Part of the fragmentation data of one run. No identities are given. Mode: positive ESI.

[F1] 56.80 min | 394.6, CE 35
m/z | 相対強度
--- | ---
245.3 | 31
270.5 | 20
284.2 | 14
289.1 | 11
293.5 | 38
339.4 | 21
349.0 | 12
376.4 | 46
377.2 | 100

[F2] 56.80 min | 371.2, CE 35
m/z | 相対強度
--- | ---
133.0 | 8
147.2 | 4
152.2 | 6
158.7 | 3
203.0 | 8
212.8 | 5
223.3 | 4
265.2 | 3
273.4 | 6
301.2 | 5
307.2 | 21
309.2 | 5
312.7 | 7
325.2 | 3
330.4 | 4
335.1 | 40
353.3 | 100

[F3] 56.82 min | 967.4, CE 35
m/z | 相対強度
--- | ---
409.9 | 42
414.6 | 33
582.5 | 100

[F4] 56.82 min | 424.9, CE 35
m/z | 相対強度
--- | ---
278.8 | 21
351.7 | 13
384.5 | 13
406.0 | 100
407.7 | 15

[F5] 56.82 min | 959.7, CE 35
m/z | 相対強度
--- | ---
323.1 | 37
424.5 | 66
691.4 | 22
706.5 | 34
793.3 | 100
813.3 | 33
926.7 | 87

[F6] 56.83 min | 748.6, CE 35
m/z | 相対強度
--- | ---
243.4 | 26
607.2 | 100
702.3 | 37
720.0 | 43
729.9 | 77

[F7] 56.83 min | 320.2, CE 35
m/z | 相対強度
--- | ---
106.9 | 20
113.1 | 21
125.0 | 37
152.9 | 9
174.9 | 8
183.0 | 7
184.9 | 13
192.9 | 26
203.1 | 13
208.8 | 11
227.3 | 9
244.6 | 26
253.1 | 46
261.0 | 24
264.0 | 15
276.2 | 29
284.2 | 27
285.1 | 25
288.3 | 40
289.2 | 7
290.1 | 23
302.5 | 100
303.4 | 71
310.6 | 43
320.0 | 9

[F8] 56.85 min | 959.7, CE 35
m/z | 相対強度
--- | ---
590.4 | 14
636.7 | 21
899.9 | 79
942.3 | 33
944.2 | 100
959.5 | 30

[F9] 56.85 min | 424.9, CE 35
m/z | 相対強度
--- | ---
143.2 | 12
203.5 | 17
279.3 | 18
296.2 | 18
298.4 | 14
303.3 | 6
338.2 | 26
393.1 | 9
406.3 | 69
407.2 | 100
425.2 | 29

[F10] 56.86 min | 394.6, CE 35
m/z | 相対強度
--- | ---
172.1 | 31
176.1 | 76
180.9 | 17
225.0 | 77
229.0 | 41
289.0 | 55
350.1 | 18
352.7 | 75
359.0 | 29
363.3 | 16
376.5 | 30
377.4 | 100
385.9 | 53

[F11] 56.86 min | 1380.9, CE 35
m/z | 相対強度
--- | ---
1342.7 | 100
1357.5 | 55

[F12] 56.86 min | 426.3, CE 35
m/z | 相対強度
--- | ---
177.1 | 9
347.4 | 14
373.2 | 50
380.3 | 12
384.8 | 22
390.1 | 33
395.9 | 27
408.0 | 100
408.8 | 67
417.3 | 39

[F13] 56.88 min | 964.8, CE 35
m/z | 相対強度
--- | ---
808.1 | 100

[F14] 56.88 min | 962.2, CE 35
m/z | 相対強度
--- | ---
364.0 | 9
606.1 | 83
918.3 | 38
944.6 | 9
952.9 | 100

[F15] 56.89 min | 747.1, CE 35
m/z | 相対強度
--- | ---
738.9 | 100

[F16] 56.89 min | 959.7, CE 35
m/z | 相対強度
--- | ---
447.3 | 68
588.4 | 60
823.2 | 34
858.8 | 21
894.9 | 14
931.4 | 65
941.6 | 100

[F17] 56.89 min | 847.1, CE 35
m/z | 相対強度
--- | ---
693.6 | 50
700.4 | 41
828.5 | 100

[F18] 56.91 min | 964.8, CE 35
m/z | 相対強度
--- | ---
530.9 | 100

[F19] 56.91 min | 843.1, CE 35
m/z | 相対強度
--- | ---
313.4 | 100

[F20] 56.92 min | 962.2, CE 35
m/z | 相対強度
--- | ---
936.9 | 100
946.9 | 90

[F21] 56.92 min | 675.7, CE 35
m/z | 相対強度
--- | ---
573.5 | 100

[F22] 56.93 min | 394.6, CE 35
m/z | 相対強度
--- | ---
153.2 | 8
202.1 | 8
232.4 | 16
237.3 | 16
250.4 | 8
273.3 | 26
275.4 | 16
295.4 | 42
306.9 | 8
315.0 | 19
320.3 | 4
331.1 | 14
344.4 | 7
349.2 | 4
350.2 | 44
353.2 | 13
359.6 | 22
363.1 | 12
376.7 | 24
377.4 | 100
385.4 | 29
392.3 | 7

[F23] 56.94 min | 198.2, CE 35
m/z | 相対強度
--- | ---
69.1 | 43
72.0 | 20
81.0 | 60
83.0 | 95
84.9 | 36
85.8 | 53
93.1 | 33
95.1 | 22
95.8 | 14
97.1 | 100
105.1 | 32
107.0 | 10
108.9 | 13
110.8 | 56
114.2 | 16
135.1 | 80
156.0 | 25
157.0 | 16
163.3 | 23
178.9 | 17
180.1 | 41
189.0 | 35

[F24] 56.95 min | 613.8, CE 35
m/z | 相対強度
--- | ---
569.4 | 61
596.2 | 100

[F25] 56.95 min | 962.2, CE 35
m/z | 相対強度
--- | ---
788.9 | 64
908.4 | 62
918.4 | 100

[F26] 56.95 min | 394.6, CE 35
m/z | 相対強度
--- | ---
123.0 | 33
144.2 | 37
159.2 | 11
160.6 | 37
213.1 | 9
231.1 | 14
282.1 | 100
321.3 | 17
324.5 | 40
327.4 | 20
335.9 | 39
345.0 | 21
353.7 | 59
358.1 | 39
376.3 | 94
377.3 | 41

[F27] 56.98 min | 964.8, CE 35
m/z | 相対強度
--- | ---
365.4 | 100
902.7 | 57
903.5 | 85
938.4 | 94

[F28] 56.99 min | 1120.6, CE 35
m/z | 相対強度
--- | ---
878.3 | 22
914.1 | 41
969.7 | 85
990.0 | 36
1060.6 | 32
1061.4 | 100
1073.8 | 17

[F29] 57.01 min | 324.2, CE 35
m/z | 相対強度
--- | ---
268.1 | 100
308.5 | 3

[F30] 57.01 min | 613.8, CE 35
m/z | 相対強度
--- | ---
316.2 | 32
437.6 | 84
454.9 | 93
559.9 | 100
605.1 | 71

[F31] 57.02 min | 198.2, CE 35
m/z | 相対強度
--- | ---
69.2 | 15
70.9 | 24
71.8 | 38
81.0 | 45
83.0 | 100
85.8 | 12
88.0 | 14
90.9 | 8
93.0 | 33
95.0 | 55
97.1 | 31
98.1 | 10
99.9 | 17
107.0 | 61
108.9 | 13
109.9 | 9
110.8 | 26
121.0 | 26
124.1 | 21
124.9 | 11
127.2 | 40
128.2 | 18
134.2 | 11
138.1 | 11
156.1 | 36
157.1 | 10
163.0 | 14
180.1 | 37

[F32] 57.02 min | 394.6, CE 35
m/z | 相対強度
--- | ---
164.9 | 64
207.2 | 8
265.0 | 13
281.1 | 39
293.0 | 27
305.1 | 11
321.2 | 19
333.4 | 15
339.1 | 14
341.1 | 22
349.2 | 12
376.1 | 32
377.1 | 100
384.9 | 22

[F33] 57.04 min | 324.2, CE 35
m/z | 相対強度
--- | ---
268.2 | 100

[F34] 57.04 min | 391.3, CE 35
m/z | 相対強度
--- | ---
149.0 | 32
150.0 | 100
165.2 | 24
166.7 | 8
209.1 | 16
215.2 | 31
249.3 | 32
251.4 | 20
257.1 | 6
259.8 | 17
260.7 | 11
261.6 | 15
279.2 | 15
337.9 | 15
347.3 | 21
356.6 | 16
374.8 | 15
383.7 | 15

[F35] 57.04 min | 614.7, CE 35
m/z | 相対強度
--- | ---
579.1 | 100

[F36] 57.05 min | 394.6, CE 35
m/z | 相対強度
--- | ---
118.8 | 50
123.2 | 52
134.0 | 63
200.7 | 32
261.6 | 60
267.3 | 20
293.2 | 75
298.9 | 53
329.5 | 100
334.7 | 33
340.7 | 56
345.4 | 21
347.3 | 23
353.4 | 39
359.0 | 17
377.5 | 85

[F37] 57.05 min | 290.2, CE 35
m/z | 相対強度
--- | ---
147.0 | 11
153.0 | 8
155.0 | 3
164.2 | 6
170.8 | 6
183.3 | 11
195.1 | 16
226.8 | 5
241.2 | 5
248.0 | 20
254.9 | 23
259.1 | 13
262.4 | 9
272.0 | 24
272.9 | 100
287.7 | 8

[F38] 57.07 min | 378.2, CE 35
m/z | 相対強度
--- | ---
128.9 | 6
133.1 | 18
143.1 | 21
144.7 | 10
146.2 | 12
155.4 | 17
161.3 | 25
167.2 | 10
202.4 | 14
207.2 | 24
219.6 | 11
245.5 | 9
273.1 | 8
275.3 | 11
289.1 | 27
290.0 | 19
291.5 | 11
292.1 | 10
302.5 | 13
306.3 | 8
329.1 | 31
334.1 | 42
337.1 | 11
343.2 | 32
350.1 | 5
360.2 | 44
361.2 | 100

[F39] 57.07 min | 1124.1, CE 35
m/z | 相対強度
--- | ---
300.8 | 100
329.4 | 33
497.8 | 67
991.3 | 36

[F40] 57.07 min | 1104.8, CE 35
m/z | 相対強度
--- | ---
302.8 | 100
981.9 | 56
1049.6 | 65

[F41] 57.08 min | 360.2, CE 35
m/z | 相対強度
--- | ---
167.4 | 16
193.3 | 53
199.1 | 35
209.4 | 39
223.5 | 57
231.3 | 100
236.8 | 60
241.2 | 77
243.3 | 32
251.1 | 12
253.3 | 30
271.1 | 26
289.2 | 30
314.3 | 29
319.2 | 40
324.7 | 73
329.2 | 55
336.5 | 10
342.3 | 51
343.1 | 73

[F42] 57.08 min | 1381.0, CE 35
m/z | 相対強度
--- | ---
469.9 | 100

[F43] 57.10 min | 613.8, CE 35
m/z | 相対強度
--- | ---
261.9 | 11
309.1 | 46
457.3 | 16
596.0 | 77
596.8 | 100

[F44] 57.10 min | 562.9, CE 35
m/z | 相対強度
--- | ---
300.9 | 12
403.7 | 62
419.1 | 42
431.0 | 17
489.4 | 38
501.3 | 19
512.9 | 14
543.5 | 20
545.0 | 79
546.1 | 14
558.0 | 100

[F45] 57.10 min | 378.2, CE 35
m/z | 相対強度
--- | ---
109.0 | 4
123.0 | 12
145.0 | 20
151.1 | 7
167.1 | 26
170.9 | 8
185.3 | 5
203.9 | 5
207.1 | 11
214.7 | 11
227.0 | 5
258.1 | 8
265.1 | 9
289.1 | 18
291.0 | 8
297.4 | 5
315.1 | 13
318.6 | 7
319.2 | 8
325.2 | 12
329.3 | 8
332.0 | 6
334.8 | 4
342.1 | 7
343.2 | 31
347.1 | 10
360.2 | 46
361.2 | 100

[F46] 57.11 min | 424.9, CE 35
m/z | 相対強度
--- | ---
135.1 | 12
174.8 | 10
185.0 | 46
194.0 | 25
214.3 | 9
219.4 | 23
241.2 | 8
250.9 | 9
277.9 | 47
293.2 | 9
322.2 | 13
329.3 | 29
365.4 | 26
377.0 | 14
379.1 | 14
389.4 | 15
406.3 | 55
407.1 | 100

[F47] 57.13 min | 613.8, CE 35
m/z | 相対強度
--- | ---
325.6 | 13
397.3 | 21
455.4 | 10
525.6 | 54
537.5 | 13
596.1 | 100

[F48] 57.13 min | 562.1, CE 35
m/z | 相対強度
--- | ---
369.4 | 100
543.2 | 100
544.3 | 84

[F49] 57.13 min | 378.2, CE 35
m/z | 相対強度
--- | ---
169.1 | 64
215.1 | 76
217.1 | 100
236.9 | 66
237.6 | 12
269.4 | 46
310.4 | 33
328.8 | 53
342.8 | 35
360.3 | 91
361.1 | 69

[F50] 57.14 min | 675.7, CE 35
m/z | 相対強度
--- | ---
253.1 | 23
515.5 | 15
564.3 | 54
575.2 | 85
579.1 | 28
586.5 | 10
613.5 | 30
616.6 | 100
620.9 | 50
650.8 | 59
657.3 | 51

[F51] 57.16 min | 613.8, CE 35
m/z | 相対強度
--- | ---
365.6 | 35
409.6 | 21
455.1 | 50
493.2 | 100
556.9 | 13
579.2 | 10
592.2 | 49

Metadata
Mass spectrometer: LTQ-FT (Thermo Fisher Scientific)
Run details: a blank or control run
Title: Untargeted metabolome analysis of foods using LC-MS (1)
